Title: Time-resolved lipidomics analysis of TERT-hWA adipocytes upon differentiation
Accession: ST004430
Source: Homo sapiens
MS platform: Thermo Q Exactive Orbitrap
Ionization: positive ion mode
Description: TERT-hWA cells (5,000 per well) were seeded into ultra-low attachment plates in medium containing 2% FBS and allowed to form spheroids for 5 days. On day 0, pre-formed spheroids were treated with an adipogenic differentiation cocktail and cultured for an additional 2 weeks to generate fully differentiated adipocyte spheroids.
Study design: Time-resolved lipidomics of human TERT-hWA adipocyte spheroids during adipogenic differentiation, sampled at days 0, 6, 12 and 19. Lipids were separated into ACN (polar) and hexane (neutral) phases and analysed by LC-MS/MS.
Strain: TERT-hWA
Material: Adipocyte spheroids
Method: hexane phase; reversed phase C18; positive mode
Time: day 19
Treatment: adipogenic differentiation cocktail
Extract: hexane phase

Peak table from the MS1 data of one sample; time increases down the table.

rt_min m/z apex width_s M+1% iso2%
4.76 374.2219 9.3e4 11 - -
4.76 385.2352 5.0e4 76 - -
4.76 320.2070 2.3e4 65 - -
4.76 470.2461 2.0e4 54 - -
4.76 364.2332 1.8e4 22 - -
4.80 379.3614 2.8e4 175 - -
4.80 253.2161 2.6e4 213 - -
4.80 404.8212 2.3e4 22 - -
4.80 254.1964 2.1e4 48 - -
4.85 788.6101 3.9e4 51 - -
4.85 444.3233 3.7e4 70 - -
4.85 283.1755 2.3e4 51 - -
4.89 363.2528 9.1e4 97 - -
4.89 421.2932 4.8e4 11 - -
4.89 375.0668 2.9e4 218 - -
4.89 406.7847 2.8e4 272 - -
4.89 672.7780 2.7e4 40 - -
4.94 744.5835 3.5e4 35 - -
4.94 722.4978 3.2e4 32 - -
4.94 422.3037 2.9e4 84 - -
4.94 259.1233 2.6e4 252 - -
4.94 480.1578 2.4e4 46 - -
4.98 429.4057 1.4e5 113 - -
4.98 359.2542 6.2e4 479 - -
4.98 766.5247 2.6e4 46 - -
4.98 832.6357 2.5e4 46 - -
4.98 576.8448 2.3e4 132 - -
4.98 488.7988 2.2e4 191 - -
5.03 406.3296 1.3e5 92 - -
5.03 384.3476 1.3e5 113 25 -
5.03 927.5025 7.0e4 43 42 -
5.03 431.3846 4.3e4 11 - -
5.03 700.5573 3.7e4 40 - -
5.03 519.3718 3.5e4 40 - -
5.03 326.3055 3.0e4 73 - -
5.03 431.9178 2.9e4 19 - -
5.07 356.2796 1.0e5 119 - -
5.07 659.4819 5.1e4 76 - -
5.07 955.4975 3.6e4 38 - -
5.07 911.5275 3.0e4 41 - -
5.07 375.8445 2.9e4 38 - -
5.07 563.8217 2.3e4 30 - -
5.07 566.8154 2.3e4 164 - -
5.07 326.2690 2.3e4 24 - -
5.12 656.5315 5.1e4 16 - -
5.12 681.4953 4.6e4 59 - -
5.12 377.2689 4.2e4 103 - -
5.12 906.5726 3.1e4 46 - -
5.16 317.3052 8.0e4 81 - -
5.16 362.3631 5.1e4 116 - -
5.16 472.3789 4.7e4 89 - -
5.16 428.1992 3.5e4 167 - -
5.16 264.8527 2.8e4 32 - -
5.16 440.4467 2.2e4 24 - -
5.21 492.8846 4.3e4 151 - -
5.21 406.3522 3.8e4 103 - -
5.21 482.8559 3.3e4 267 - -
5.21 360.8508 3.0e4 113 - -
5.21 462.1469 2.8e4 27 - -
5.21 357.2828 2.7e4 38 - -
5.21 356.3163 2.5e4 19 - -
5.25 656.2265 1.3e5 16 59 44
5.25 637.4688 7.8e4 46 58 -
5.25 572.4329 4.7e4 22 - -
5.25 292.8637 4.6e4 479 - -
5.25 612.5047 4.0e4 25 - -
5.25 280.2484 2.9e4 41 - -
5.25 337.3141 2.9e4 19 - -
5.25 368.8718 2.8e4 41 - -
5.25 740.7646 2.0e4 27 - -
5.30 593.4424 5.8e4 73 91 -
5.30 568.4786 4.8e4 22 - -
5.30 450.3795 2.9e4 100 - -
5.35 634.4474 1.9e5 8 - -
5.35 423.3302 7.5e4 87 - -
5.35 392.7958 3.7e4 186 - -
5.35 267.1584 3.3e4 57 - -
5.35 528.7713 3.1e4 46 - -
5.35 324.8084 2.9e4 27 - -
5.35 271.2270 2.2e4 16 - -
5.39 310.3106 1.7e5 11 - -
5.39 615.4559 6.5e4 79 71 -
5.39 256.8507 3.0e4 30 - -
5.44 571.4297 9.0e4 60 59 -
5.44 328.3212 8.9e4 81 - -
5.44 524.4524 4.3e4 22 - -
5.44 432.2408 3.4e4 98 - -
5.44 379.2821 3.4e4 73 - -
5.48 549.4166 7.0e4 57 73 -
5.48 508.8575 4.3e4 263 - -
5.48 286.2743 2.8e4 253 - -
5.48 285.2427 2.7e4 27 - -
5.53 436.3740 1.0e5 52 - -
5.53 391.3111 9.9e4 35 - -
5.53 420.3687 9.5e4 73 - -
5.53 391.3057 7.8e4 41 - -
5.53 436.3672 6.5e4 30 - -
5.53 527.4038 5.6e4 62 66 -
5.53 413.2952 4.7e4 57 - -
5.53 505.3904 4.5e4 52 66 -
5.53 413.2896 3.8e4 16 - -
5.53 481.2550 3.7e4 35 - -
5.53 391.2507 3.7e4 49 - -
5.53 375.0665 3.1e4 14 - -
5.53 352.2332 2.9e4 46 - -
5.53 502.4102 2.7e4 27 - -
5.57 493.4088 1.0e5 35 - -
5.57 480.4263 6.1e4 27 - -
5.57 871.5615 5.8e4 41 - -
5.57 440.8698 5.5e4 315 - -
5.57 478.3531 4.4e4 90 - -
5.57 444.2876 4.0e4 460 - -
5.57 261.1485 3.8e4 33 - -
5.57 770.8509 3.2e4 22 - -
5.57 514.8764 3.0e4 41 - -
5.62 422.3268 2.4e5 68 - -
5.62 298.3106 4.3e4 76 - -
5.62 340.3940 3.6e4 116 - -
5.62 350.8221 3.3e4 318 - -
5.62 646.4595 2.5e4 25 - -
5.67 407.3335 3.1e4 22 - -
5.67 278.2692 2.6e4 49 - -
5.71 416.3446 1.9e5 11 - -
5.71 358.8541 8.5e4 602 - -
5.71 294.2277 4.0e4 49 - -
5.71 295.9568 3.5e4 59 - -
5.71 319.2845 3.0e4 27 - -
5.76 430.3896 2.4e5 11 - -
5.76 550.3897 2.0e5 11 - -
5.76 458.4205 1.9e5 13 - -
5.76 371.3403 1.6e5 11 - -
5.76 490.3451 1.5e5 49 29 -
5.76 851.5923 1.1e5 11 - -
5.76 301.2374 8.6e4 11 - -
5.76 478.4105 6.1e4 52 - -
5.76 424.8975 5.7e4 401 - -
5.76 348.8254 5.2e4 501 - -
5.76 290.2845 5.1e4 517 - -
5.76 334.8371 4.8e4 390 - -
5.76 484.8014 4.3e4 364 - -
5.76 483.3773 4.2e4 41 - -
5.76 377.3266 4.1e4 274 - -
5.76 271.2269 3.9e4 116 - -
5.76 381.3408 3.6e4 97 - -
5.76 280.2484 3.2e4 16 - -
5.76 418.8099 3.2e4 181 - -
5.76 464.3943 2.9e4 60 - -
5.76 629.3702 2.8e4 19 - -
5.76 364.8105 2.2e4 13 - -
5.80 450.3581 1.7e5 87 30 -
5.80 478.1785 1.7e5 60 42 -
5.80 470.3636 1.0e5 11 - -
5.80 405.3002 6.7e4 46 - -
5.80 362.3266 4.4e4 90 - -
5.80 307.8570 4.2e4 485 - -
5.80 390.7992 2.9e4 30 - -
5.84 290.8668 1.2e5 530 - -
5.84 583.2955 4.8e4 57 - -
5.84 1131.6174 4.7e4 14 - -
5.84 371.8851 2.8e4 30 - -
5.84 385.2351 2.7e4 27 - -
5.89 567.3216 1.4e5 54 - -
5.89 427.2823 4.7e4 52 - -
5.89 371.1015 3.9e4 63 - -
5.89 506.2099 2.7e4 11 - -
5.94 538.1453 1.6e5 38 45 26
5.94 269.0746 5.2e4 299 - -
5.94 519.3791 3.9e4 38 - -
5.94 1103.6234 3.8e4 11 - -
5.94 460.7834 2.8e4 172 - -
5.98 449.3241 3.9e4 16 - -
5.98 492.8845 3.4e4 102 - -
6.03 955.5707 8.2e4 11 71 -
6.03 568.3251 5.1e4 54 - -
6.03 480.1762 4.3e4 51 - -
6.03 338.7966 2.6e4 35 - -
6.07 519.3602 1.9e5 52 31 -
6.07 546.4077 1.4e5 51 35 -
6.07 518.3764 8.0e4 62 - -
6.07 284.2222 3.1e4 59 - -
6.07 294.2641 2.7e4 72 - -
6.12 532.3921 1.2e5 52 38 -
6.12 522.3116 1.1e5 52 29 -
6.12 730.2454 9.0e4 16 - -
6.12 364.3575 8.2e4 11 - -
6.16 983.5654 2.4e5 19 77 30
6.16 962.6347 1.7e5 19 56 22
6.16 967.5914 9.9e4 19 68 -
6.16 990.6676 7.8e4 19 69 -
6.16 402.8248 7.5e4 862 - -
6.21 536.4526 3.4e4 32 - -
6.21 831.5752 3.4e4 43 - -
6.21 257.0996 2.0e4 22 - -
6.25 476.3524 1.9e5 8 - -
6.30 482.3245 4.3e4 40 - -
6.30 375.0666 2.9e4 78 - -
6.30 406.7851 2.5e4 21 - -
6.34 368.4253 2.2e5 83 28 -
6.34 578.4212 7.0e4 8 51 -
6.34 656.5099 3.2e4 13 - -
6.34 552.7893 2.6e4 64 - -
6.34 418.8101 2.2e4 43 - -
6.39 661.4658 4.7e4 27 - -
6.39 334.2225 3.3e4 105 - -
6.39 266.1389 2.4e4 24 - -
6.39 282.1915 2.2e4 24 - -
6.43 528.7713 2.8e4 48 - -
6.43 702.5376 2.5e4 32 - -
6.43 400.9019 2.5e4 19 - -
6.43 290.2327 2.4e4 19 - -
6.43 299.2582 2.4e4 19 - -
6.47 458.2754 1.1e5 51 - -
6.47 376.3422 3.5e4 51 - -
6.52 541.2849 2.3e5 11 - -
6.52 442.3318 2.1e5 11 32 -
6.52 470.3636 1.5e5 11 - -
6.52 425.3054 1.4e5 11 - -
6.52 291.8717 3.1e4 213 - -
6.52 498.8283 2.6e4 48 - -
6.52 294.2277 2.5e4 53 - -
6.56 453.2988 3.0e4 13 - -
6.56 535.3996 3.0e4 56 - -
6.56 280.1753 2.9e4 35 - -
6.56 421.8891 2.4e4 53 - -
6.56 346.0095 2.4e4 43 - -
6.61 550.3488 9.3e4 11 - -
6.61 552.4836 5.0e4 35 - -
6.61 431.3161 3.7e4 19 - -
6.61 399.3472 3.6e4 50 - -
6.65 404.3315 1.6e5 11 - -
6.65 326.3419 1.5e5 56 - -
6.65 467.3999 5.9e4 13 - -
6.65 422.3426 5.5e4 11 - -
6.65 476.3737 4.5e4 21 - -
6.65 476.9067 2.3e4 19 - -
6.65 264.8525 2.1e4 27 - -
6.70 630.8055 3.2e4 307 - -
6.70 324.2748 2.5e4 24 - -
6.70 285.3346 2.1e4 24 - -
6.74 508.4576 5.2e4 29 - -
6.74 330.2639 2.9e4 59 - -
6.74 281.1653 2.3e4 29 - -
6.78 493.3505 1.2e5 29 28 -
6.78 327.3453 3.6e4 48 - -
6.78 366.2639 2.3e4 27 - -
6.83 572.4524 7.3e4 16 - -
6.83 577.4077 6.4e4 13 - -
6.83 600.4855 4.6e4 11 - -
6.83 373.0696 3.6e4 331 - -
6.83 557.4457 2.6e4 70 - -
6.83 496.3404 2.4e4 13 - -
6.87 475.3458 5.5e4 11 - -
6.87 304.2121 2.9e4 27 - -
6.92 488.3951 1.6e5 35 28 -
6.92 516.4265 1.4e5 35 32 -
6.92 464.4313 8.1e4 21 - -
6.92 513.3224 5.7e4 11 - -
6.92 509.3252 5.3e4 27 - -
6.92 283.1506 2.7e4 19 - -
6.92 328.2483 2.4e4 56 - -
6.92 313.1620 2.2e4 24 - -
6.96 483.2887 3.5e4 13 - -
6.96 371.1014 3.2e4 35 - -
7.01 374.0633 2.3e5 530 - -
7.01 580.2284 1.0e5 24 46 34
7.01 759.5022 3.6e4 13 - -
7.01 352.2485 2.6e4 67 - -
7.01 371.8849 2.4e4 45 - -
7.05 612.1638 2.0e5 19 52 35
7.05 490.3894 1.2e5 27 31 -
7.05 445.3318 1.1e5 29 - -
7.05 467.3139 8.6e4 29 39 -
7.05 352.2332 3.8e4 102 - -
7.05 283.1903 2.4e4 11 - -
7.09 687.4151 1.5e5 11 - -
7.09 400.8279 7.4e4 841 - -
7.09 340.3576 5.9e4 54 - -
7.09 1187.6816 5.6e4 11 - -
7.09 283.2261 3.2e4 19 - -
7.09 407.3340 2.6e4 67 - -
7.14 1159.6857 1.4e5 14 71 -
7.14 1138.7564 1.1e5 11 78 -
7.14 420.4051 8.4e4 37 - -
7.14 368.2645 3.0e4 40 - -
7.14 362.2169 2.6e4 32 - -
7.19 432.3265 2.3e5 11 - -
7.19 564.3669 7.0e4 14 - -
7.19 504.8604 6.4e4 525 - -
7.19 392.7957 3.4e4 75 - -
7.19 288.2535 3.1e4 118 - -
7.19 436.8580 3.0e4 91 - -
7.23 426.8420 7.0e4 624 - -
7.23 901.6525 5.1e4 24 - -
7.23 448.4002 4.4e4 48 - -
7.23 529.3873 4.1e4 14 - -
7.23 286.2743 3.2e4 88 - -
7.23 283.1754 2.7e4 67 - -
7.28 492.4427 1.0e5 38 - -
7.28 447.3733 8.4e4 35 - -
7.28 492.4351 6.8e4 38 - -
7.28 910.7137 5.6e4 30 - -
7.28 747.4817 4.2e4 27 - -
7.28 373.1397 4.1e4 562 - -
7.28 887.6379 3.7e4 43 - -
7.28 400.9035 3.3e4 16 - -
7.28 580.4581 2.5e4 14 - -
7.32 931.6431 1.5e5 22 62 -
7.32 447.3150 1.4e5 35 24 -
7.32 469.2948 8.6e4 41 - -
7.32 537.3173 5.4e4 38 - -
7.32 349.2373 5.4e4 30 - -
7.32 447.3891 4.5e4 30 - -
7.32 505.4003 4.2e4 30 - -
7.32 572.8482 3.9e4 282 - -
7.32 603.4239 3.7e4 35 - -
7.32 319.2844 2.3e4 56 - -
7.37 366.3731 2.1e5 11 - -
7.37 859.6063 1.7e5 41 62 -
7.37 666.4287 1.6e5 11 - -
7.37 694.4598 1.4e5 11 - -
7.37 289.1798 8.8e4 33 - -
7.37 376.3787 6.9e4 35 - -
7.37 534.4160 6.6e4 38 - -
7.37 562.8185 4.2e4 385 - -
7.37 276.2173 3.8e4 318 - -
7.37 492.3573 3.6e4 14 - -
7.37 291.8718 3.5e4 191 - -
7.37 742.7626 3.2e4 199 - -
7.37 264.8525 2.5e4 27 - -
7.41 469.3643 7.0e4 38 39 -
7.41 280.0971 3.5e4 194 - -
7.41 330.2640 3.2e4 35 - -
7.41 356.3526 2.6e4 43 - -
7.46 616.4366 9.5e4 11 - -
7.46 740.7658 3.5e4 210 - -
7.46 294.2640 3.1e4 51 - -
7.46 459.3475 3.0e4 11 - -
7.46 283.2261 2.5e4 27 - -
7.50 494.8305 5.5e4 498 - -
7.50 269.1748 2.8e4 105 - -
7.50 498.8284 2.4e4 19 - -
7.55 472.4369 1.8e5 27 32 -
7.55 444.4053 1.4e5 30 31 -
7.55 368.8831 1.0e5 656 - -
7.55 427.3789 8.2e4 30 - -
7.55 334.2228 3.3e4 197 - -
7.55 504.4044 3.1e4 19 - -
7.55 253.2161 3.0e4 124 - -
7.55 414.3131 2.7e4 40 - -
7.55 288.9554 2.6e4 16 - -
7.59 330.3006 3.6e4 282 - -
7.59 439.8723 3.3e4 35 - -
7.59 430.3900 3.1e4 51 - -
7.63 649.4021 1.7e5 8 - -
7.63 550.4739 4.1e4 33 - -
7.68 307.1905 1.5e5 13 - -
7.68 304.2123 2.9e4 59 - -
7.68 400.2337 2.2e4 22 - -
7.73 436.8710 7.0e4 637 - -
7.73 283.1510 2.6e4 30 - -
7.73 346.0098 2.3e4 19 - -
7.73 285.1310 2.2e4 22 - -
7.73 353.9013 2.2e4 29 - -
7.77 300.8956 1.3e5 707 - -
7.77 442.3035 1.0e5 16 - -
7.77 463.3192 6.6e4 43 - -
7.77 562.4839 5.3e4 37 - -
7.77 375.0669 2.7e4 170 - -
7.77 267.1207 2.5e4 29 - -
7.77 302.2329 2.3e4 37 - -
7.77 524.3721 2.2e4 16 - -
7.81 943.7006 3.6e4 16 - -
7.81 284.8702 3.1e4 29 - -
7.81 541.4512 2.9e4 67 - -
7.81 414.8678 2.8e4 67 - -
7.81 281.1652 2.4e4 32 - -
7.81 280.2485 2.4e4 16 - -
7.81 482.8563 2.3e4 24 - -
7.86 271.2271 3.5e4 59 - -
7.86 408.3324 2.4e4 19 - -
7.90 448.4367 6.4e4 16 - -
7.90 365.3459 2.5e4 43 - -
7.95 362.2168 2.6e4 45 - -
7.99 648.1946 5.9e4 21 - -
7.99 649.1962 4.2e4 16 - -
7.99 352.2485 2.7e4 13 - -
8.04 592.5520 5.5e4 16 - -
8.04 318.2280 3.2e4 175 - -
8.04 543.3413 2.1e4 21 - -
8.08 850.2523 2.4e5 11 82 68
8.08 722.4918 2.3e5 11 - -
8.08 372.0663 2.2e5 528 - -
8.08 521.3822 1.9e5 21 33 -
8.08 544.4581 1.8e5 24 36 -
8.08 537.3562 8.8e4 21 - -
8.08 462.1474 5.5e4 51 - -
8.08 366.2641 2.3e4 24 - -
8.08 820.7783 2.3e4 21 - -
8.12 274.1649 3.2e4 43 - -
8.12 452.3372 2.6e4 97 - -
